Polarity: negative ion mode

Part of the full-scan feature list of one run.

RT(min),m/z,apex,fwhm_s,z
18.01,712.503,5.5e1,10,-
18.01,587.546,5.0e1,16,-
18.01,643.543,4.8e1,9,-
18.01,442.671,4.7e1,12,-
18.01,586.550,4.4e1,14,-
18.01,512.603,4.3e1,14,-
18.01,784.426,4.2e1,12,-
18.01,737.444,4.2e1,8,-
18.01,785.438,3.9e1,8,-
18.01,184.883,3.7e1,14,-
18.01,217.817,3.6e1,5,-
18.01,189.883,3.1e1,11,-
18.03,308.777,1.2e2,11,-
18.03,307.777,1.2e2,18,-
18.03,362.711,9.7e1,14,-
18.03,301.778,9.4e1,20,-
18.03,517.595,7.5e1,13,-
18.03,146.893,6.3e1,26,-
18.03,666.488,6.1e1,6,-
18.03,589.550,6.0e1,11,-
18.03,357.707,5.6e1,22,-
18.03,405.697,5.4e1,21,-
18.03,511.605,5.2e1,10,-
18.03,506.602,5.1e1,7,-
18.03,431.652,5.1e1,10,-
18.03,298.778,5.0e1,13,-
18.03,552.588,4.9e1,9,-
18.03,544.587,4.6e1,10,-
18.03,356.707,4.3e1,19,-
18.03,657.487,4.3e1,10,-
18.03,545.590,3.9e1,14,-
18.03,502.604,3.8e1,13,-
18.03,688.488,3.7e1,8,-
18.03,140.895,3.5e1,22,-
18.03,352.841,3.5e1,14,-
18.03,644.551,3.4e1,9,-
18.04,308.774,1.3e2,32,-
18.04,450.670,9.4e1,10,-
18.04,452.670,9.0e1,10,-
18.04,593.557,8.8e1,9,-
18.04,451.667,8.3e1,19,-
18.04,360.706,8.1e1,30,-
18.04,595.560,7.9e1,7,-
18.04,596.559,7.4e1,18,-
18.04,359.705,7.4e1,13,-
18.04,594.559,7.2e1,20,-
18.04,591.558,7.1e1,20,-
18.04,520.596,6.9e1,7,-
18.04,598.556,6.5e1,16,-
18.04,521.593,6.5e1,11,-
18.04,671.554,5.7e1,14,-
18.04,455.679,5.4e1,11,-
18.04,309.778,5.0e1,16,-
18.04,658.483,4.9e1,9,-
18.04,567.617,4.8e1,8,-
18.04,507.607,4.6e1,11,-
18.04,548.574,4.6e1,8,-
18.04,403.698,4.5e1,7,-
18.04,810.377,4.4e1,6,-
18.04,399.700,4.1e1,11,-
18.04,811.406,4.1e1,11,-
18.04,554.596,3.9e1,16,-
18.04,653.492,3.4e1,12,-
18.04,790.424,3.3e1,8,-
18.06,304.776,1.9e2,30,-
18.06,305.776,1.5e2,32,-
18.06,360.711,8.6e1,9,-
18.06,299.778,7.3e1,30,-
18.06,522.603,6.8e1,9,-
18.06,508.599,6.4e1,19,-
18.06,444.666,6.3e1,22,-
18.06,590.543,6.1e1,9,-
18.06,566.608,5.4e1,8,-
18.06,406.699,5.2e1,21,-
18.06,514.590,5.1e1,5,-
18.06,443.670,4.7e1,13,-
18.06,296.783,4.5e1,16,-
18.06,510.597,4.3e1,17,-
18.06,400.697,4.3e1,17,-
18.06,547.584,4.1e1,8,-
18.06,355.705,4.0e1,11,-
18.06,456.664,3.8e1,13,-
18.06,354.709,3.4e1,20,-
18.08,303.777,9.6e1,30,-
18.08,447.666,9.6e1,11,-
18.08,310.776,8.3e1,17,-
18.08,445.668,7.4e1,16,-
18.08,363.709,7.4e1,27,-
18.08,592.549,7.0e1,18,-
18.08,550.588,6.0e1,10,-
18.08,597.552,5.9e1,11,-
18.08,407.705,4.5e1,17,-
18.08,599.568,4.3e1,7,-
18.08,476.660,4.2e1,6,-
18.08,692.477,4.1e1,11,-
18.08,660.484,4.1e1,16,-
18.08,430.652,3.9e1,11,-
18.08,695.470,3.2e1,7,-
18.08,145.895,2.9e1,13,-
18.09,306.775,1.5e2,29,-
